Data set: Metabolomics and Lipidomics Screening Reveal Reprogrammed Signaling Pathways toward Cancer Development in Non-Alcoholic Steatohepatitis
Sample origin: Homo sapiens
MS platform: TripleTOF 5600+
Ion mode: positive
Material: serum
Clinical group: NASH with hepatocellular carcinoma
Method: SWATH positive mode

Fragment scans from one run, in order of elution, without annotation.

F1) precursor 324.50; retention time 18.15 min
[304.300,100%],
[147.079,96%],
[316.283,91%],
[279.195,80%],
[255.230,43%],
[311.222,37%],
[309.239,30%],
[307.240,29%],
[301.140,28%],
[279.229,26%],
[305.297,25%],
[295.227,24%],
[277.208,23%],
[317.113,23%],
[291.233,23%],
[159.114,20%],
[309.180,18%],
[303.230,18%],
[314.343,18%],
[199.163,18%],
[91.052,18%],
[135.115,18%],
[212.237,18%],
[106.085,17%],
[321.127,17%],
[317.285,17%],
[313.252,16%],
[112.893,16%],
[315.161,16%],
[114.890,15%],
[316.186,15%],
[119.084,15%],
[283.174,14%],
[195.134,14%],
[95.084,14%],
[145.102,14%]

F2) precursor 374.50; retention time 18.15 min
[149.023,100%],
[355.071,46%],
[351.243,44%],
[371.101,36%],
[354.245,36%],
[219.101,35%],
[363.256,30%],
[279.231,28%],
[367.221,28%],
[321.238,26%],
[341.095,26%],
[119.050,26%],
[365.283,24%],
[129.054,24%],
[147.075,23%],
[277.203,20%],
[347.292,20%],
[363.306,19%],
[59.059,19%],
[335.276,19%],
[355.274,19%],
[371.315,19%],
[354.335,18%],
[341.265,17%],
[371.237,17%],
[353.200,17%],
[167.031,17%],
[337.308,16%],
[305.245,16%],
[365.162,16%],
[266.995,16%],
[361.239,16%],
[313.270,16%],
[365.207,15%],
[133.086,15%],
[112.894,15%]

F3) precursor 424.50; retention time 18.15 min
[279.234,100%],
[395.297,28%],
[410.303,28%],
[407.275,28%],
[280.237,25%],
[413.300,20%],
[401.331,17%],
[411.312,16%],
[415.279,15%],
[409.284,15%],
[185.116,13%],
[408.284,13%],
[133.093,12%],
[149.022,12%],
[391.277,11%],
[400.322,10%],
[377.288,10%],
[277.220,10%],
[419.314,10%],
[266.283,10%],
[341.018,10%],
[227.202,10%],
[151.101,10%],
[177.127,10%],
[421.285,9%],
[173.131,9%],
[414.311,9%],
[373.274,9%],
[390.273,9%],
[171.125,9%],
[404.216,9%],
[389.266,9%],
[369.279,9%],
[349.266,8%],
[95.085,8%]

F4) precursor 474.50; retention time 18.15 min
[104.105,100%],
[184.074,86%],
[240.099,47%],
[124.999,46%],
[181.026,43%],
[279.230,41%],
[429.333,39%],
[447.347,39%],
[467.274,38%],
[451.347,37%],
[341.017,34%],
[437.323,31%],
[445.120,27%],
[86.095,25%],
[166.062,24%],
[401.313,22%],
[429.087,18%],
[465.354,18%],
[468.388,17%],
[133.086,14%],
[387.322,14%],
[363.308,13%],
[455.340,12%],
[293.248,12%],
[443.317,12%],
[448.352,12%],
[339.283,12%],
[445.329,11%],
[430.336,11%],
[452.368,11%],
[468.276,11%],
[419.317,11%],
[459.305,11%],
[342.020,11%],
[461.322,10%],
[147.067,10%]

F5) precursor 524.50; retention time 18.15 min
[522.352,100%],
[184.072,40%],
[518.300,24%],
[504.345,18%],
[520.312,18%],
[521.325,16%],
[468.388,15%],
[104.105,14%],
[510.354,12%],
[519.301,10%],
[445.289,10%],
[505.343,9%],
[451.362,9%],
[281.050,8%],
[502.326,8%],
[407.337,7%],
[517.290,6%],
[511.301,5%],
[424.361,5%],
[503.327,5%],
[469.388,5%],
[339.283,5%],
[447.345,5%],
[429.332,5%],
[459.221,4%],
[279.231,4%],
[519.152,4%],
[185.076,4%],
[443.251,4%],
[485.261,4%],
[512.402,4%],
[461.235,3%],
[511.354,3%],
[452.369,3%],
[506.349,3%],
[282.053,3%]

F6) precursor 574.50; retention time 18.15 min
[560.310,100%],
[561.313,41%],
[489.319,29%],
[572.433,24%],
[501.236,21%],
[562.312,21%],
[563.202,21%],
[512.413,20%],
[555.323,18%],
[557.375,14%],
[227.200,14%],
[563.322,12%],
[567.153,11%],
[556.405,10%],
[559.286,9%],
[104.105,8%],
[513.419,7%],
[490.323,6%],
[502.241,6%],
[555.408,6%],
[495.385,6%],
[565.344,6%],
[571.330,6%],
[445.286,6%],
[564.202,6%],
[565.197,5%],
[569.139,5%],
[518.297,5%],
[567.298,5%],
[564.335,5%],
[539.380,5%],
[553.384,4%],
[570.327,4%],
[558.392,4%],
[133.085,4%],
[556.330,4%]

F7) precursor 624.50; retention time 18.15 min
[610.186,100%],
[607.237,77%],
[616.465,74%],
[621.356,69%],
[611.191,55%],
[355.071,53%],
[612.183,49%],
[609.233,42%],
[617.464,42%],
[227.202,39%],
[616.182,33%],
[533.344,33%],
[622.366,26%],
[560.313,24%],
[608.236,22%],
[601.404,20%],
[356.069,20%],
[613.209,19%],
[600.437,18%],
[583.409,17%],
[599.435,17%],
[489.322,17%],
[605.375,17%],
[608.375,16%],
[221.086,16%],
[544.348,15%],
[622.448,15%],
[281.055,14%],
[357.072,14%],
[606.348,14%],
[605.109,14%],
[518.301,13%],
[614.183,13%],
[607.368,13%],
[341.310,13%],
[611.354,12%]

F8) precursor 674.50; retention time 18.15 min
[665.385,100%],
[660.483,63%],
[666.392,35%],
[651.258,34%],
[671.461,26%],
[661.490,25%],
[643.459,16%],
[672.461,15%],
[655.236,15%],
[667.395,15%],
[341.019,15%],
[429.084,14%],
[520.309,14%],
[227.200,13%],
[663.426,12%],
[653.347,12%],
[363.241,11%],
[616.166,11%],
[653.237,11%],
[656.382,11%],
[533.345,11%],
[652.253,10%],
[355.071,10%],
[652.333,10%],
[518.304,9%],
[221.084,9%],
[661.432,8%],
[430.089,8%],
[177.111,8%],
[560.309,8%],
[662.409,7%],
[661.185,7%],
[666.492,7%],
[667.471,7%],
[660.327,7%],
[657.443,7%]

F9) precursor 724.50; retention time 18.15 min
[709.411,100%],
[710.416,22%],
[704.515,18%],
[715.486,13%],
[706.507,11%],
[711.414,10%],
[560.309,9%],
[705.520,9%],
[227.202,8%],
[701.381,7%],
[518.296,6%],
[716.505,6%],
[707.366,6%],
[711.278,5%],
[718.527,5%],
[719.434,5%],
[712.422,5%],
[716.435,5%],
[520.313,5%],
[721.382,5%],
[651.256,5%],
[717.492,4%],
[713.424,4%],
[702.330,4%],
[710.319,4%],
[133.084,4%],
[687.487,4%],
[677.197,4%],
[655.221,4%],
[584.454,4%],
[722.520,4%],
[694.375,4%],
[703.384,4%],
[720.372,3%],
[703.531,3%],
[710.155,3%]

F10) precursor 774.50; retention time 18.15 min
[753.444,100%],
[754.448,32%],
[760.234,27%],
[759.229,22%],
[769.477,18%],
[762.501,18%],
[756.434,16%],
[560.306,16%],
[758.226,15%],
[759.359,13%],
[520.307,13%],
[518.302,12%],
[755.440,12%],
[772.474,11%],
[759.513,11%],
[753.162,9%],
[761.414,9%],
[752.449,8%],
[764.381,8%],
[757.363,8%],
[761.224,8%],
[771.431,8%],
[751.578,7%],
[766.366,7%],
[755.376,7%],
[519.282,7%],
[735.278,7%],
[281.052,6%],
[765.339,6%],
[769.325,6%],
[635.248,6%],
[760.512,6%],
[758.544,6%],
[750.552,6%],
[616.161,5%],
[355.061,5%]

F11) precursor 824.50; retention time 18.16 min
[820.558,100%],
[821.566,83%],
[518.300,60%],
[804.577,48%],
[813.511,41%],
[560.319,39%],
[817.423,37%],
[504.341,28%],
[811.522,26%],
[803.549,26%],
[807.465,26%],
[801.456,25%],
[822.553,24%],
[809.510,24%],
[805.549,24%],
[812.534,23%],
[520.328,21%],
[804.481,19%],
[802.596,19%],
[521.353,19%],
[502.325,19%],
[817.505,18%],
[810.498,18%],
[818.222,17%],
[811.363,17%],
[802.207,17%]

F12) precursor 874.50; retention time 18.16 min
[861.496,100%],
[862.506,51%],
[518.297,23%],
[560.307,20%],
[867.488,17%],
[520.311,16%],
[863.510,15%],
[864.616,15%],
[864.522,13%],
[860.491,13%],
[867.563,12%],
[859.520,10%],
[561.319,10%],
[854.578,10%],
[860.226,9%],
[858.473,9%],
[871.409,9%],
[851.523,9%],
[855.538,8%],
[872.519,8%],
[868.485,8%],
[658.422,8%],
[858.570,7%],
[865.591,7%],
[600.464,7%],
[853.093,6%],
[644.431,6%],
[502.331,6%],
[501.234,6%],
[865.512,6%],
[736.373,6%],
[544.330,6%],
[853.538,6%]

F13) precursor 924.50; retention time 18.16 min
[905.519,100%],
[906.521,62%],
[518.298,26%],
[907.537,23%],
[913.465,18%],
[560.310,16%],
[922.009,13%],
[520.315,12%],
[911.479,12%],
[908.515,11%],
[544.340,11%],
[908.602,10%],
[561.325,9%],
[904.421,8%],
[888.210,8%],
[914.433,8%],
[826.278,7%],
[909.262,7%],
[521.304,7%],
[903.443,6%],
[886.213,6%],
[519.299,6%],
[616.190,6%],
[913.619,6%],
[909.631,6%],
[920.002,5%],
[902.446,5%],
[884.223,5%],
[922.426,5%],
[921.545,5%],
[882.257,5%],
[502.324,5%]

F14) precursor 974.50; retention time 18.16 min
[560.307,100%],
[518.293,95%],
[972.678,59%],
[520.310,57%],
[561.315,56%],
[960.154,53%],
[956.605,42%],
[502.317,40%],
[971.458,40%],
[958.170,35%],
[955.597,34%],
[544.330,31%],
[519.301,29%],
[959.693,29%],
[523.349,28%],
[504.341,28%],
[503.322,27%],
[959.561,26%],
[952.741,26%],
[480.344,24%],
[961.702,23%],
[960.643,23%],
[963.687,22%],
[960.358,22%],
[951.539,21%],
[967.573,20%],
[952.550,20%],
[950.595,20%],
[963.516,20%],
[522.330,18%],
[521.326,18%],
[968.672,18%],
[972.176,18%],
[957.465,18%],
[957.406,17%]

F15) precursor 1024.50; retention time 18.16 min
[518.301,100%],
[560.312,92%],
[520.305,65%],
[1001.669,59%],
[1016.637,52%],
[1009.524,52%],
[522.338,51%],
[521.313,46%],
[1019.673,46%],
[1018.789,40%],
[1020.541,37%],
[1008.634,35%],
[1006.010,35%],
[544.332,33%],
[1016.197,33%],
[519.305,33%],
[1020.692,31%],
[1019.366,31%],
[1005.598,31%],
[1021.386,28%],
[1017.708,28%],
[1006.498,28%],
[1022.563,24%],
[1003.646,24%],
[986.486,24%],
[545.342,23%],
[1002.707,21%],
[1010.894,21%],
[1001.719,21%],
[1002.439,21%],
[1008.524,21%],
[1018.690,17%],
[1015.501,17%],
[1007.629,17%],
[1002.617,17%],
[1000.633,17%]

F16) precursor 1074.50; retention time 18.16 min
[560.315,100%],
[518.307,66%],
[520.315,59%],
[1068.571,50%],
[1054.710,44%],
[1051.623,37%],
[1054.487,32%],
[519.304,31%],
[1070.875,28%],
[1072.706,27%],
[1060.718,27%],
[1044.613,27%],
[1070.676,26%],
[1066.365,26%],
[1055.631,26%],
[1052.555,26%],
[1069.519,24%],
[1064.491,24%],
[1053.814,24%],
[1052.737,24%],
[855.095,23%],
[1066.586,22%],
[522.373,22%],
[1070.468,21%],
[1067.588,21%],
[1065.585,21%],
[1064.576,21%],
[1066.699,21%],
[1053.541,21%],
[1069.655,21%],
[1058.346,21%],
[1060.589,20%],
[1058.743,20%],
[563.218,20%]

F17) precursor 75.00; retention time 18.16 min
[59.049,100%],
[69.044,17%],
[53.002,16%],
[61.030,13%],
[60.080,8%],
[72.081,7%],
[70.065,6%],
[53.039,5%],
[58.066,5%],
[56.047,4%],
[65.037,4%],
[72.044,3%],
[58.024,3%],
[55.054,3%],
[50.015,3%],
[61.039,3%],
[73.064,3%],
[60.041,2%]

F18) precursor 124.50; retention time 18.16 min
[118.086,100%],
[58.066,66%],
[59.049,44%],
[73.064,32%],
[59.072,23%],
[121.031,22%],
[65.039,22%],
[72.080,21%],
[122.094,16%],
[117.071,15%],
[79.053,14%],
[119.087,14%],
[108.082,14%],
[120.082,13%],
[106.066,13%],
[109.072,13%],
[77.040,11%],
[93.062,11%],
[91.053,10%],
[107.075,10%],
[100.076,10%],
[121.088,10%],
[96.076,10%],
[55.054,9%],
[58.031,8%],
[67.055,8%],
[61.031,7%],
[92.056,7%],
[66.044,7%],
[109.012,7%],
[114.093,6%],
[86.065,6%],
[115.056,5%],
[80.049,5%],
[69.069,5%],
[53.039,5%]

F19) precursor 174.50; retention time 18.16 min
[158.156,100%],
[135.045,53%],
[149.023,47%],
[77.040,44%],
[105.072,39%],
[73.066,32%],
[115.055,32%],
[133.060,27%],
[65.039,27%],
[93.070,27%],
[163.130,27%],
[91.054,27%],
[156.085,27%],
[79.055,25%],
[157.099,25%],
[158.102,24%],
[59.049,24%],
[165.068,24%],
[162.113,24%],
[159.092,24%],
[89.060,23%],
[135.105,23%],
[172.109,22%],
[107.048,21%],
[107.076,21%],
[159.157,20%],
[119.084,20%],
[108.067,19%],
[125.100,19%],
[142.080,19%],
[117.060,18%],
[151.042,18%],
[94.065,18%],
[143.069,18%],
[84.081,17%],
[102.093,17%]

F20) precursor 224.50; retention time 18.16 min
[205.159,100%],
[149.023,73%],
[220.181,35%],
[93.070,25%],
[204.141,23%],
[193.154,22%],
[177.128,20%],
[159.067,19%],
[179.105,19%],
[57.071,19%],
[177.056,18%],
[219.172,17%],
[95.087,17%],
[145.102,17%],
[81.070,17%],
[206.160,16%],
[165.053,16%],
[217.105,15%],
[135.115,15%],
[69.070,15%],
[91.055,14%],
[189.113,13%],
[119.084,13%],
[123.118,13%],
[109.100,13%],
[203.142,12%],
[129.070,12%],
[77.038,12%],
[183.175,12%],
[149.129,12%],
[211.207,12%],
[121.027,12%],
[222.111,11%],
[171.108,11%],
[79.054,11%],
[128.060,11%]

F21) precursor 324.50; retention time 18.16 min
[304.299,100%],
[147.080,99%],
[316.284,56%],
[279.195,53%],
[311.232,31%],
[106.084,29%],
[317.116,27%],
[295.225,25%],
[280.201,24%],
[212.238,22%],
[307.226,22%],
[91.054,20%],
[119.085,19%],
[321.255,19%],
[151.105,19%],
[301.141,18%],
[306.290,17%],
[95.085,17%],
[112.894,16%],
[313.331,16%],
[195.138,16%],
[275.188,15%],
[249.181,15%],
[243.200,15%],
[297.244,15%],
[255.239,14%],
[320.288,14%],
[279.233,14%],
[88.074,14%],
[263.242,14%],
[309.194,14%],
[123.118,14%],
[261.182,13%],
[251.203,13%],
[277.223,13%],
[305.304,13%]

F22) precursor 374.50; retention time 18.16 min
[149.024,100%],
[354.240,73%],
[363.261,65%],
[355.072,45%],
[335.288,42%],
[219.106,41%],
[365.273,41%],
[315.239,38%],
[339.244,35%],
[321.246,35%],
[147.076,33%],
[371.106,29%],
[371.226,28%],
[279.235,27%],
[357.232,26%],
[351.191,24%],
[351.251,23%],
[355.257,23%],
[121.100,22%],
[129.053,22%],
[345.259,22%],
[157.103,21%],
[167.030,20%],
[333.232,19%],
[341.251,19%],
[267.000,19%],
[133.091,18%],
[112.895,18%],
[327.240,18%],
[364.260,18%],
[303.234,17%],
[365.161,17%],
[119.050,17%],
[372.350,17%],
[259.197,17%],
[241.185,17%]

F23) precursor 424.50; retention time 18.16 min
[279.231,100%],
[407.277,34%],
[395.293,30%],
[410.297,29%],
[413.302,26%],
[280.233,26%],
[401.310,25%],
[411.308,21%],
[409.290,20%],
[414.301,18%],
[408.282,15%],
[373.274,14%],
[402.334,14%],
[407.332,14%],
[419.315,13%],
[177.125,13%],
[396.299,12%],
[415.245,12%],
[400.320,12%],
[391.280,12%],
[412.339,11%],
[421.300,11%],
[383.297,11%],
[390.270,11%],
[133.095,10%],
[421.232,10%],
[417.292,10%],
[266.285,10%],
[403.265,10%],
[422.301,9%],
[355.265,9%],
[389.276,9%],
[371.261,9%],
[185.121,9%],
[415.321,8%],
[209.148,8%]

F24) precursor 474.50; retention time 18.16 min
[104.106,100%],
[184.073,95%],
[447.346,56%],
[124.998,50%],
[467.274,48%],
[429.335,47%],
[279.230,46%],
[240.099,45%],
[181.025,45%],
[437.324,42%],
[451.363,32%],
[465.358,32%],
[445.118,31%],
[341.018,30%],
[86.095,28%],
[401.319,26%],
[468.389,25%],
[166.060,22%],
[429.093,22%],
[443.315,19%],
[455.334,19%],
[293.249,17%],
[446.124,16%],
[363.310,16%],
[133.084,15%],
[448.348,15%],
[463.337,15%],
[468.284,14%],
[447.121,13%],
[337.239,13%],
[451.299,13%],
[438.333,12%],
[411.325,12%],
[445.329,11%],
[419.316,11%],
[462.146,11%]

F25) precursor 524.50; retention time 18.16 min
[522.352,100%],
[184.072,42%],
[518.300,27%],
[521.323,17%],
[504.342,16%],
[520.311,15%],
[468.390,15%],
[510.355,14%],
[519.304,12%],
[104.107,11%],
[505.345,11%],
[511.322,10%],
[445.284,9%],
[502.324,8%],
[451.364,7%],
[281.049,7%],
[407.333,7%],
[517.289,7%],
[503.325,6%],
[469.388,5%],
[339.285,5%],
[459.225,5%],
[279.232,5%],
[443.248,5%],
[512.412,5%],
[185.075,4%],
[495.379,4%],
[424.360,4%],
[429.335,4%],
[447.346,4%],
[501.311,4%],
[485.258,3%],
[461.236,3%],
[133.084,3%],
[503.099,3%],
[446.286,3%]

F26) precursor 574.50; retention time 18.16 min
[560.313,100%],
[561.318,44%],
[512.416,41%],
[572.437,34%],
[489.322,30%],
[563.203,23%],
[501.238,22%],
[562.313,20%],
[555.332,15%],
[227.201,14%],
[556.404,13%],
[495.387,13%],
[513.421,13%],
[490.323,12%],
[567.137,11%],
[559.288,11%],
[557.396,10%],
[563.331,10%],
[539.379,9%],
[555.408,7%],
[564.214,7%],
[558.404,7%],
[567.311,7%],
[104.107,6%],
[502.241,6%],
[518.306,5%],
[572.377,5%],
[517.374,5%],
[564.347,5%],
[569.303,5%],
[133.086,5%],
[552.343,5%],
[571.335,5%],
[565.354,5%],
[557.278,5%],
[556.336,4%]

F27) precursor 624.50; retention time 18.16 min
[610.183,100%],
[616.465,79%],
[607.231,64%],
[621.355,57%],
[611.183,56%],
[355.071,53%],
[533.347,52%],
[612.181,50%],
[617.463,34%],
[609.248,30%],
[227.199,30%],
[616.176,25%],
[600.434,22%],
[608.236,21%],
[613.180,21%],
[622.374,19%],
[356.070,18%],
[605.394,17%],
[489.318,16%],
[617.179,16%],
[601.442,15%],
[534.350,14%],
[560.323,13%],
[341.308,13%],
[614.177,12%],
[357.071,12%],
[583.414,12%],
[606.362,12%],
[605.333,11%],
[620.448,11%],
[599.437,11%],
[607.352,11%],
[281.052,10%],
[221.086,9%],
[535.343,9%],
[622.451,9%]

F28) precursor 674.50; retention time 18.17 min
[665.382,100%],
[660.479,67%],
[666.391,47%],
[661.499,32%],
[652.262,20%],
[651.260,20%],
[671.455,17%],
[662.431,17%],
[650.423,16%],
[667.388,15%],
[227.200,15%],
[429.092,15%],
[653.249,14%],
[670.469,14%],
[355.073,13%],
[657.336,13%],
[341.022,11%],
[670.313,10%],
[635.434,10%],
[665.251,9%],
[617.178,9%],
[533.342,8%],
[560.307,8%],
[430.086,8%],
[660.237,7%],
[664.429,7%],
[658.377,7%],
[518.293,7%],
[651.422,7%],
[671.343,7%],
[663.445,7%],
[133.085,6%],
[521.318,6%],
[295.102,6%]

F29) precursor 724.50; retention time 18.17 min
[709.410,100%],
[710.416,42%],
[704.517,27%],
[715.481,14%],
[711.411,13%],
[716.484,11%],
[518.299,10%],
[722.468,10%],
[520.310,9%],
[705.518,9%],
[708.398,8%],
[560.319,8%],
[717.418,7%],
[722.372,7%],
[227.197,6%],
[701.351,6%],
[521.307,5%],
[714.402,5%],
[704.581,5%],
[709.258,5%],
[705.337,5%],
[133.086,5%],
[714.488,4%],
[703.543,4%],
[704.435,4%],
[707.451,4%],
[721.383,4%],
[718.307,4%],
[519.307,4%],
[653.393,4%],
[701.279,4%]

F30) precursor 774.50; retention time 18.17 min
[753.431,100%],
[759.508,28%],
[758.220,25%],
[754.446,24%],
[759.214,22%],
[760.209,21%],
[756.424,21%],
[755.441,18%],
[752.479,17%],
[518.304,13%],
[769.459,13%],
[771.448,13%],
[754.375,13%],
[560.316,12%],
[766.500,12%],
[762.236,10%],
[227.202,10%],
[768.493,9%],
[764.363,9%],
[283.050,9%],
[503.099,8%],
[770.100,8%],
[751.450,8%],
[753.052,7%],
[519.302,7%],
[281.051,7%],
[767.365,7%],
[772.469,7%],
[772.412,7%],
[760.514,7%],
[758.529,6%],
[429.091,5%],
[505.105,5%]

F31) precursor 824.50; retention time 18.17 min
[820.560,100%],
[518.304,85%],
[560.314,68%],
[811.513,60%],
[520.313,52%],
[803.513,49%],
[812.529,48%],
[813.402,45%],
[805.572,44%],
[816.446,43%],
[818.486,43%],
[521.316,43%],
[504.340,42%],
[805.393,37%],
[815.367,36%],
[817.457,31%],
[804.458,31%],
[802.435,30%],
[801.453,30%],
[564.499,28%],
[816.517,27%],
[804.586,27%],
[502.338,26%],
[522.322,25%],
[562.337,25%],
[821.574,24%],
[804.067,24%],
[809.468,22%],
[807.474,22%],
[807.251,21%],
[812.455,21%]

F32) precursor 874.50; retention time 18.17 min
[861.501,100%],
[862.507,45%],
[863.513,28%],
[864.568,22%],
[518.303,19%],
[560.314,14%],
[520.303,12%],
[519.299,10%],
[868.960,10%],
[867.500,10%],
[734.375,9%],
[544.339,8%],
[662.422,7%],
[858.577,7%],
[680.383,6%],
[542.515,6%],
[674.389,6%],
[850.487,6%],
[653.494,6%],
[561.329,5%],
[859.627,5%],
[658.438,5%],
[588.487,5%],
[724.409,5%],
[560.523,5%],
[865.614,5%],
[872.444,5%],
[860.471,5%],
[859.544,5%],
[854.557,5%],
[676.415,4%],
[870.536,4%],
[277.218,4%],
[852.793,4%],
[801.432,4%],
[579.518,4%]

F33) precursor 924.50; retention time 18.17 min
[905.527,100%],
[906.524,46%],
[518.303,18%],
[907.547,17%],
[560.307,13%],
[907.494,11%],
[908.531,10%],
[902.460,10%],
[910.541,9%],
[922.032,9%],
[907.262,8%],
[911.592,8%],
[561.307,7%],
[520.313,7%],
[916.596,7%],
[694.363,7%],
[904.533,7%],
[563.205,7%],
[912.554,6%],
[924.506,6%],
[922.514,6%],
[915.579,6%],
[912.001,6%],
[901.542,6%],
[914.599,6%],
[504.348,6%],
[921.960,6%],
[914.481,5%],
[910.424,5%],
[909.594,5%],
[902.999,5%],
[921.828,5%],
[470.575,5%],
[740.392,5%],
[502.331,5%]

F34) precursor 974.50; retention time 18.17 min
[518.299,100%],
[560.307,88%],
[950.566,84%],
[972.658,71%],
[520.313,60%],
[951.565,49%],
[958.179,41%],
[952.553,40%],
[900.211,39%],
[696.375,38%],
[548.297,34%],
[502.326,30%],
[710.308,30%],
[964.453,29%],
[563.219,28%],
[468.573,28%],
[522.330,26%],
[561.323,26%],
[971.599,26%],
[966.640,25%],
[954.577,25%],
[959.680,25%],
[955.591,24%],
[519.308,22%],
[958.696,22%],
[954.446,22%],
[504.354,22%],
[618.436,20%],
[964.564,19%],
[953.530,19%],
[970.535,19%],
[962.061,19%],
[112.892,16%]

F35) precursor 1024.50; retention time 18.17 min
[560.309,100%],
[518.300,77%],
[1017.647,52%],
[1018.651,46%],
[1012.617,42%],
[1022.676,40%],
[1006.529,39%],
[1017.384,37%],
[544.336,32%],
[520.320,32%],
[1013.461,31%],
[1008.533,31%],
[1001.666,31%],
[1005.517,28%],
[1020.361,27%],
[521.323,26%],
[1010.506,25%],
[1009.499,25%],
[1003.402,25%],
[607.232,24%],
[1014.606,23%],
[1004.520,22%],
[598.292,22%],
[1018.356,21%],
[1004.657,21%],
[561.328,21%],
[519.311,20%],
[502.348,20%],
[591.254,19%],
[1016.695,18%],
[1005.894,17%],
[1010.560,16%],
[1002.670,14%],
[1017.455,14%],
[1016.615,14%],
[699.218,14%]

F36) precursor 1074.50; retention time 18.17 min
[560.312,100%],
[1052.674,88%],
[518.306,73%],
[1066.566,49%],
[1051.617,47%],
[520.313,47%],
[1064.603,45%],
[519.319,41%],
[1053.436,39%],
[1061.562,37%],
[1068.850,35%],
[1051.534,35%],
[1072.094,34%],
[1068.539,31%],
[1064.908,27%],
[1067.531,24%],
[1054.621,23%],
[1050.917,23%],
[563.201,21%],
[1068.736,20%],
[1065.452,20%],
[1065.618,20%],
[1060.019,19%],
[607.241,18%],
[1057.712,18%],
[548.320,17%],
[112.899,17%],
[1070.427,16%],
[1068.395,16%],
[1068.118,16%],
[1064.698,16%]

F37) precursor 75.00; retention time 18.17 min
[59.050,100%],
[69.046,27%],
[60.051,17%],
[53.039,16%],
[61.035,13%],
[53.002,12%],
[70.067,11%],
[56.049,9%],
[60.081,9%],
[73.063,7%],
[58.031,6%],
[51.023,6%],
[58.068,5%],
[65.039,4%],
[55.055,4%],
[68.048,3%],
[60.024,3%],
[50.016,3%],
[72.081,2%],
[72.045,2%]

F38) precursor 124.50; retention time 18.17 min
[118.088,100%],
[58.066,65%],
[59.050,41%],
[73.066,25%],
[59.071,21%],
[65.040,20%],
[72.081,19%],
[77.039,18%],
[122.098,16%],
[119.087,14%],
[121.030,12%],
[107.074,12%],
[114.094,12%],
[91.054,11%],
[108.081,11%],
[55.055,11%],
[121.086,9%],
[93.060,9%],
[120.090,9%],
[83.049,8%],
[79.055,7%],
[92.058,7%],
[81.070,6%],
[86.059,6%],
[71.049,6%],
[116.069,6%],
[74.066,5%],
[70.067,5%],
[80.050,5%],
[110.068,5%],
[117.067,5%],
[56.051,5%],
[109.010,4%],
[78.049,4%],
[69.074,4%],
[67.041,4%]

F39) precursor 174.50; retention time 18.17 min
[158.152,100%],
[149.021,69%],
[135.042,32%],
[59.048,30%],
[162.111,29%],
[135.100,25%],
[133.061,24%],
[73.064,23%],
[157.090,22%],
[171.102,20%],
[165.071,20%],
[107.048,20%],
[105.068,19%],
[163.037,18%],
[158.092,17%],
[163.120,17%],
[77.037,17%],
[156.081,16%],
[164.043,16%],
[107.078,15%],
[57.069,14%],
[144.063,14%],
[156.043,14%],
[161.099,13%],
[93.062,13%],
[131.077,13%],
[79.053,12%],
[91.054,12%],
[172.106,12%],
[128.063,12%],
[130.065,12%],
[95.049,11%],
[121.023,11%],
[65.039,10%],
[150.029,10%],
[123.080,10%]

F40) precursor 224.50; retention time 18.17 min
[205.158,100%],
[149.021,80%],
[204.136,33%],
[220.182,32%],
[95.085,24%],
[177.052,23%],
[165.053,23%],
[217.109,23%],
[159.063,22%],
[145.100,22%],
[221.180,21%],
[93.069,19%],
[57.069,19%],
[189.119,19%],
[219.176,19%],
[109.100,17%],
[177.128,15%],
[81.068,15%],
[179.104,15%],
[188.107,15%],
[91.052,14%],
[214.092,14%],
[77.038,14%],
[203.145,14%],
[129.067,14%],
[206.160,13%],
[117.068,13%],
[121.062,12%],
[133.097,12%],
[112.892,12%],
[222.113,12%],
[141.001,12%],
[69.070,12%],
[195.084,12%],
[119.085,12%],
[207.165,11%]
